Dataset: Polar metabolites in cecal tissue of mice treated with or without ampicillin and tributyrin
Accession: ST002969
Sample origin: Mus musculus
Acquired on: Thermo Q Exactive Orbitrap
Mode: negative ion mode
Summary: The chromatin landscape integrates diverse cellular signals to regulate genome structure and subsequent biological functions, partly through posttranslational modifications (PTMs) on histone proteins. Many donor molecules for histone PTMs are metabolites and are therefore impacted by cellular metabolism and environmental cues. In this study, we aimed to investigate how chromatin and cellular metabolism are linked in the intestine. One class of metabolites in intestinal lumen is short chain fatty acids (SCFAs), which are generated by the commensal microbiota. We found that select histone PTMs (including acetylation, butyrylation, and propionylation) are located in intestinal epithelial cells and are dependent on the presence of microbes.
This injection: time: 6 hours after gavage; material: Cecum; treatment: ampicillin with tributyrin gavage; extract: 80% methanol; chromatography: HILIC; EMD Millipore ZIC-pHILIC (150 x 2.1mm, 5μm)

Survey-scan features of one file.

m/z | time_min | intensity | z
161.045 | 15.33 | 7.5e5 | 1
488.162 | 15.33 | 4.9e5 | 1
188.056 | 15.36 | 1.8e6 | 1
243.062 | 15.42 | 9.0e5 | 1
147.030 | 15.45 | 2.3e6 | -
207.051 | 15.45 | 5.8e5 | 1
650.215 | 15.46 | 3.5e6 | 1
225.062 | 15.51 | 3.4e6 | 1
179.056 | 15.51 | 8.4e5 | 1
503.162 | 15.55 | 4.2e6 | 1
549.167 | 15.58 | 8.7e6 | 1
636.200 | 15.58 | 4.7e6 | 1
695.189 | 15.58 | 1.2e6 | 1
132.030 | 15.61 | 1.6e7 | 1
88.041 | 15.61 | 1.0e6 | 1
137.041 | 15.61 | 6.2e5 | -
273.007 | 15.64 | 4.6e6 | 1
106.041 | 15.64 | 7.0e5 | -
174.041 | 15.70 | 6.2e6 | 1
675.176 | 15.77 | 5.3e5 | 1
171.006 | 15.86 | 5.6e6 | 1
343.020 | 15.86 | 4.8e5 | 1
173.009 | 15.92 | 6.4e5 | 1
558.065 | 15.93 | 1.5e6 | 1
357.104 | 16.08 | 5.8e5 | 1
168.991 | 16.12 | 5.4e5 | 1
96.970 | 16.15 | 4.6e6 | -
192.018 | 16.15 | 1.2e6 | 1
632.100 | 16.15 | 6.1e5 | 1
133.014 | 16.18 | 7.9e6 | 1
210.028 | 16.18 | 6.6e6 | 1
78.959 | 16.18 | 6.6e6 | -
606.075 | 16.18 | 1.5e7 | 1
73.029 | 16.21 | 1.4e6 | -
117.019 | 16.24 | 1.7e7 | 1
242.997 | 16.24 | 1.3e6 | -
613.140 | 16.25 | 2.1e6 | 1
448.113 | 16.25 | 7.3e5 | 1
112.040 | 16.27 | 1.6e6 | 1
347.040 | 16.27 | 5.3e5 | 1
103.004 | 16.30 | 3.8e6 | 1
59.014 | 16.30 | 1.1e6 | 1
140.012 | 16.34 | 4.8e6 | 1
112.052 | 16.34 | 9.6e5 | -
147.030 | 16.37 | 4.8e6 | 1
193.035 | 16.46 | 1.4e6 | 1
145.014 | 16.63 | 8.3e6 | 1
101.025 | 16.63 | 4.1e6 | 1
254.982 | 16.66 | 1.5e6 | 1
135.030 | 16.66 | 1.3e6 | 1
194.946 | 16.76 | 1.8e6 | -
176.936 | 16.76 | 1.3e6 | -
259.022 | 16.76 | 6.5e5 | 1
445.053 | 16.76 | 8.4e5 | 1
601.139 | 16.76 | 5.9e5 | 1
96.970 | 16.79 | 1.3e7 | 1
78.959 | 16.79 | 2.8e6 | -
273.007 | 16.79 | 4.9e5 | 1
763.192 | 16.88 | 4.8e6 | 1
711.220 | 16.91 | 8.3e6 | 1
665.215 | 16.91 | 8.1e6 | 1
133.014 | 17.00 | 1.2e8 | 1
115.004 | 17.00 | 8.9e6 | 1
71.014 | 17.00 | 1.6e6 | -
275.022 | 17.00 | 7.5e5 | 1
505.989 | 17.20 | 1.6e6 | 1
565.048 | 17.26 | 9.2e6 | 1
135.030 | 17.42 | 5.3e6 | 1
207.015 | 17.42 | 1.2e6 | -
314.019 | 17.48 | 9.9e5 | -
223.046 | 17.51 | 1.4e6 | 1
195.992 | 17.54 | 1.0e6 | 1
124.007 | 17.54 | 5.6e5 | -
106.041 | 17.54 | 4.9e5 | -
259.022 | 17.61 | 6.1e5 | 1
128.010 | 17.71 | 4.8e5 | -
184.986 | 17.77 | 8.0e5 | 1
191.020 | 17.80 | 1.1e6 | -
209.030 | 17.84 | 2.8e6 | 1
535.085 | 17.94 | 1.0e6 | 2
611.145 | 18.26 | 1.6e7 | 1
469.204 | 18.26 | 1.5e6 | 1
687.057 | 18.26 | 6.1e5 | 1
305.069 | 18.28 | 1.3e6 | 2
88.988 | 18.31 | 5.2e5 | 1
649.101 | 18.32 | 1.7e6 | 1
173.009 | 18.35 | 1.3e6 | 1
129.019 | 18.35 | 8.8e5 | 1
96.960 | 18.51 | 3.8e6 | -
128.010 | 18.51 | 1.0e6 | -
128.960 | 18.60 | 2.1e7 | 1
100.965 | 18.60 | 1.2e6 | -
266.872 | 18.60 | 9.2e5 | 1
95.986 | 18.60 | 6.5e5 | -
123.981 | 18.60 | 5.6e5 | -
116.960 | 18.60 | 5.4e5 | -
191.020 | 18.70 | 4.4e6 | 1
250.898 | 18.73 | 9.0e5 | 1
234.924 | 18.83 | 2.1e6 | 1
100.986 | 18.83 | 1.0e6 | -
206.929 | 18.83 | 7.2e5 | -
236.939 | 18.83 | 5.6e5 | -
264.934 | 18.83 | 4.9e5 | -
302.911 | 18.86 | 9.0e5 | -
274.916 | 18.86 | 6.5e5 | -
506.873 | 18.90 | 1.0e6 | 1
478.879 | 18.90 | 6.5e5 | -
476.863 | 18.90 | 6.0e5 | 1
438.886 | 18.90 | 5.9e5 | 1
468.896 | 18.90 | 5.5e5 | 1
446.853 | 18.90 | 4.9e5 | 1
574.861 | 18.93 | 1.1e6 | 1
642.849 | 18.93 | 6.9e5 | 1
448.868 | 18.93 | 6.3e5 | 1
546.866 | 18.93 | 6.0e5 | -
544.851 | 18.93 | 5.3e5 | 1
114.990 | 19.01 | 1.3e6 | -
392.902 | 19.01 | 6.6e5 | -
128.981 | 19.01 | 4.9e5 | -
248.960 | 19.04 | 8.1e6 | 1
180.973 | 19.04 | 6.0e6 | 1
190.955 | 19.04 | 4.7e6 | 1
256.927 | 19.04 | 1.6e6 | -
296.919 | 19.04 | 1.0e6 | -
356.940 | 19.04 | 1.0e6 | -
636.857 | 19.04 | 5.9e5 | -
112.986 | 19.07 | 1.6e8 | 1
84.991 | 19.07 | 1.8e7 | -
218.950 | 19.07 | 1.1e7 | -
152.978 | 19.07 | 9.2e6 | 1
286.937 | 19.07 | 4.8e6 | -
220.965 | 19.07 | 3.9e6 | -
316.948 | 19.07 | 3.7e6 | 1
258.942 | 19.07 | 3.6e6 | 1
288.953 | 19.07 | 3.5e6 | -
56.996 | 19.07 | 2.4e6 | -
354.925 | 19.07 | 2.1e6 | 1
326.930 | 19.07 | 2.0e6 | 1
324.914 | 19.07 | 1.7e6 | 1
100.986 | 19.07 | 1.6e6 | -
384.935 | 19.07 | 1.2e6 | 1
108.007 | 19.07 | 1.1e6 | -
150.962 | 19.07 | 9.3e5 | -
188.939 | 19.07 | 8.3e5 | -
122.968 | 19.07 | 7.9e5 | -
162.960 | 19.07 | 7.2e5 | -
228.932 | 19.07 | 6.2e5 | -
364.907 | 19.07 | 6.2e5 | -
422.912 | 19.07 | 6.1e5 | 1
80.012 | 19.07 | 5.5e5 | -
490.900 | 19.07 | 4.1e6 | 1
558.887 | 19.07 | 3.9e6 | 1
462.905 | 19.07 | 2.6e6 | 1
452.923 | 19.07 | 2.6e6 | 1
460.889 | 19.07 | 2.5e6 | 1
626.875 | 19.07 | 2.3e6 | 1
530.892 | 19.07 | 2.2e6 | 1
528.876 | 19.07 | 2.1e6 | 1
520.910 | 19.07 | 2.0e6 | 1
500.882 | 19.07 | 1.7e6 | 1
498.866 | 19.07 | 1.6e6 | 1
596.864 | 19.07 | 1.4e6 | 1
598.880 | 19.07 | 1.3e6 | 1
492.916 | 19.07 | 1.3e6 | 1
566.853 | 19.07 | 1.3e6 | 1
568.869 | 19.07 | 1.3e6 | 1
694.862 | 19.07 | 1.2e6 | 1
470.871 | 19.07 | 9.7e5 | 1
538.859 | 19.07 | 8.6e5 | 1
536.843 | 19.07 | 8.2e5 | 1
634.841 | 19.07 | 7.2e5 | 1
468.855 | 19.07 | 6.6e5 | 1
666.868 | 19.07 | 6.6e5 | 1
604.830 | 19.07 | 6.5e5 | 1
762.850 | 19.07 | 6.4e5 | 1
606.846 | 19.07 | 6.2e5 | 1
394.917 | 19.10 | 7.1e5 | -
664.852 | 19.10 | 7.6e5 | 1
588.898 | 19.10 | 5.6e5 | 1
145.098 | 19.22 | 1.4e6 | 1
173.104 | 19.57 | 1.7e6 | -
128.010 | 19.67 | 1.4e6 | -
128.035 | 20.39 | 5.6e5 | -
194.906 | 20.49 | 5.1e5 | -
116.929 | 20.59 | 1.8e6 | -
61.988 | 23.37 | 8.4e5 | -
158.978 | 24.90 | 6.3e5 | -
82.041 | 26.98 | 5.2e5 | -
61.988 | 28.44 | 4.9e5 | -
106.041 | 28.87 | 1.6e6 | -
61.988 | 29.10 | 4.9e5 | -
88.041 | 29.30 | 5.1e5 | -
61.988 | 29.36 | 5.2e5 | -
88.040 | 29.46 | 5.2e5 | -
107.036 | 29.63 | 5.1e5 | -
88.041 | 29.79 | 5.2e5 | -
